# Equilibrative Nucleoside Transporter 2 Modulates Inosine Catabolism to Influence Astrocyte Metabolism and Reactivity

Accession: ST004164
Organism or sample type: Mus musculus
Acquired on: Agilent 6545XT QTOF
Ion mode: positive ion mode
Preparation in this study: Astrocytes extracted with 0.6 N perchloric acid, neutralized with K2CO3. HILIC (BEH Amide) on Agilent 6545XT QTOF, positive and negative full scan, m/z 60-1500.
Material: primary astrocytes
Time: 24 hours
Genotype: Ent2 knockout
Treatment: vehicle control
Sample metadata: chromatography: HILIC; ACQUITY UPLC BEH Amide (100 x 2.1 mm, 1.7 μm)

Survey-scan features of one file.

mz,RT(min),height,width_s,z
654.331,0.80,1.5e4,2,1
695.358,0.80,9.1e3,2,1
637.304,0.80,1.7e3,2,1
589.326,0.81,3.4e3,2,1
425.214,0.81,1.6e3,2,-
434.313,0.82,3.4e4,2,1
491.358,0.82,1.4e4,2,1
371.100,0.82,4.1e3,2,1
463.130,0.82,3.2e3,3,1
223.063,0.82,2.8e3,3,1
403.232,0.82,2.7e3,2,-
554.175,0.82,2.2e3,3,1
297.082,0.82,2.1e3,3,1
531.273,0.82,2.0e3,2,1
393.287,0.83,3.9e5,2,1
376.260,0.83,1.9e5,2,1
398.241,0.83,1.0e4,2,1
473.264,0.83,6.0e3,2,1
415.212,0.84,3.5e4,2,1
432.237,0.84,1.0e4,2,1
119.086,0.84,4.0e3,2,1
367.205,0.84,2.3e3,2,-
135.017,0.84,6.1e3,22,-
370.979,0.84,2.9e3,11,-
368.982,0.84,2.7e3,13,-
721.926,0.84,2.5e3,9,-
288.289,0.84,2.2e3,3,1
723.924,0.84,2.0e3,8,-
487.961,0.84,1.7e3,10,-
280.191,0.86,1.3e4,3,1
302.305,0.88,2.2e3,4,1
274.274,0.90,3.4e4,3,1
246.242,0.91,1.1e4,2,1
290.269,0.92,2.8e3,2,-
137.013,0.92,1.8e3,18,-
230.247,0.93,4.1e3,2,-
132.102,0.93,3.9e3,2,-
388.254,0.93,3.4e3,2,-
215.125,0.93,2.8e3,5,-
432.279,0.93,2.8e3,2,-
476.306,0.93,2.0e3,2,-
273.166,0.93,2.0e3,2,-
132.048,0.93,1.9e3,8,-
307.238,0.93,1.9e3,2,-
520.331,0.93,1.8e3,2,-
344.227,0.94,1.6e3,10,-
98.975,0.94,3.9e3,4,-
224.128,0.97,4.6e3,14,1
283.174,0.99,2.4e3,13,1
261.130,1.01,2.2e3,12,1
118.086,1.04,2.6e3,16,-
217.104,1.07,3.8e3,11,1
181.026,1.11,2.1e3,15,-
312.977,1.13,8.1e4,3,1
314.992,1.13,1.1e4,4,1
344.019,1.13,1.1e4,3,1
195.123,1.13,4.8e3,9,-
239.149,1.13,4.7e3,11,1
257.971,1.13,4.3e3,4,1
89.059,1.13,4.2e3,10,-
133.086,1.13,1.9e3,10,-
187.053,1.13,1.8e3,4,-
298.096,1.14,6.3e3,4,1
136.062,1.14,2.0e3,6,-
122.081,1.20,2.1e3,12,-
162.127,1.23,1.8e3,5,-
102.128,1.23,1.8e3,5,-
157.083,1.24,2.4e4,5,1
137.115,1.24,2.5e3,4,-
88.112,1.24,1.8e3,5,-
108.080,1.24,3.6e3,4,-
74.096,1.24,3.4e3,5,-
134.063,1.24,2.4e3,6,-
180.175,1.24,2.0e3,5,1
79.054,1.24,1.7e3,5,-
231.027,1.25,1.6e6,6,1
199.984,1.25,6.0e5,7,1
122.097,1.25,4.1e5,4,1
156.139,1.25,1.4e5,4,1
174.004,1.25,9.3e4,6,1
253.008,1.25,4.6e4,5,1
142.962,1.25,4.3e4,6,1
116.017,1.25,3.0e4,7,-
58.065,1.25,1.7e4,5,-
116.983,1.25,1.5e4,6,1
84.974,1.25,6.8e3,7,-
386.156,1.25,3.9e3,4,1
114.967,1.25,3.4e3,7,-
164.144,1.25,3.4e3,5,1
154.123,1.25,1.9e3,4,-
107.072,1.25,1.9e3,5,-
81.070,1.25,1.8e3,5,-
148.112,1.25,1.7e3,5,-
116.107,1.26,4.5e4,4,1
136.112,1.26,3.9e4,4,-
142.122,1.26,3.7e4,4,1
150.128,1.26,8.9e3,5,-
121.089,1.26,4.2e3,4,-
268.981,1.26,3.6e3,4,1
152.107,1.26,2.0e3,4,-
